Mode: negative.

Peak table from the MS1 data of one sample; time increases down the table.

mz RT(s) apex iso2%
125.929 689 9.1e0 -
485.296 691 1.4e1 -
169.879 691 1.0e1 -
137.014 692 1.0e1 -
244.862 695 5.1e0 -
245.818 695 4.1e0 -
161.895 696 2.3e1 -
476.285 698 2.5e1 -
158.894 699 2.4e1 -
143.897 699 1.9e1 -
100.935 700 2.6e1 -
164.894 700 2.1e1 -
240.866 700 1.1e1 -
270.870 700 7.1e0 -
734.491 701 2.4e1 -
174.867 701 1.4e1 -
112.989 702 1.2e1 -
167.972 702 6.1e0 -
419.223 703 2.2e1 -
146.900 703 2.2e1 -
183.011 703 5.1e0 -
501.130 704 9.1e0 -
114.936 704 6.8e0 -
668.402 705 7.1e0 -
144.891 707 2.7e1 -
159.894 707 2.3e1 -
178.839 707 1.6e1 -
158.936 707 3.0e0 -
104.929 708 5.1e0 -
154.950 708 5.1e0 -
431.225 709 2.1e1 -
161.897 709 2.1e1 -
137.012 709 1.0e1 -
169.876 710 8.1e0 -
199.850 710 4.7e0 -
202.897 710 4.7e0 -
309.177 710 4.1e0 -
164.896 711 2.1e1 -
267.145 713 7.1e0 -
112.985 714 1.4e1 -
188.887 714 6.1e0 -
104.929 714 5.1e0 -
187.887 714 4.1e0 -
117.928 715 1.8e1 -
101.938 716 4.1e0 -
485.293 718 2.1e1 -
100.933 718 2.1e1 -
161.897 718 1.9e1 -
169.879 718 9.1e0 -
198.899 718 5.2e0 -
148.912 718 4.1e0 -
148.904 719 7.4e0 -
158.895 720 1.6e1 -
452.291 722 7.1e0 -
125.929 723 9.1e0 -
540.328 724 1.5e1 -
102.939 726 1.4e1 -
143.898 727 1.1e1 -
144.922 727 7.1e0 -
154.951 727 5.2e0 -
167.973 727 5.1e0 -
262.818 729 7.1e0 -
202.886 729 6.1e0 -
637.154 729 5.1e0 -
129.936 730 8.1e0 -
174.868 731 1.9e1 -
242.856 731 7.1e0 -
200.892 732 2.9e1 -
167.880 732 8.6e0 -
180.862 732 8.1e0 -
137.007 732 8.1e0 -
175.862 732 4.1e0 -
164.894 733 2.2e1 -
140.902 733 9.1e0 -
118.929 734 1.2e1 -
708.443 734 8.1e0 -
114.935 734 5.1e0 -
342.858 735 8.1e0 -
256.829 735 6.1e0 -
125.932 736 9.1e0 -
102.937 737 1.2e1 -
104.929 737 4.1e0 -
270.870 738 1.4e1 -
174.860 739 1.2e1 -
137.013 739 1.0e1 -
158.892 740 1.6e1 -
297.246 740 4.1e0 -
169.875 741 8.1e0 -
112.984 742 8.5e0 -
593.149 742 8.1e0 -
161.897 744 1.7e1 -
146.928 744 9.1e0 -
144.927 744 7.2e0 -
447.239 746 1.4e1 -
167.875 746 8.1e0 -
240.864 746 7.1e0 -
158.894 747 1.8e1 -
136.892 747 1.0e1 -
475.808 747 3.0e0 -
246.851 748 7.1e0 -
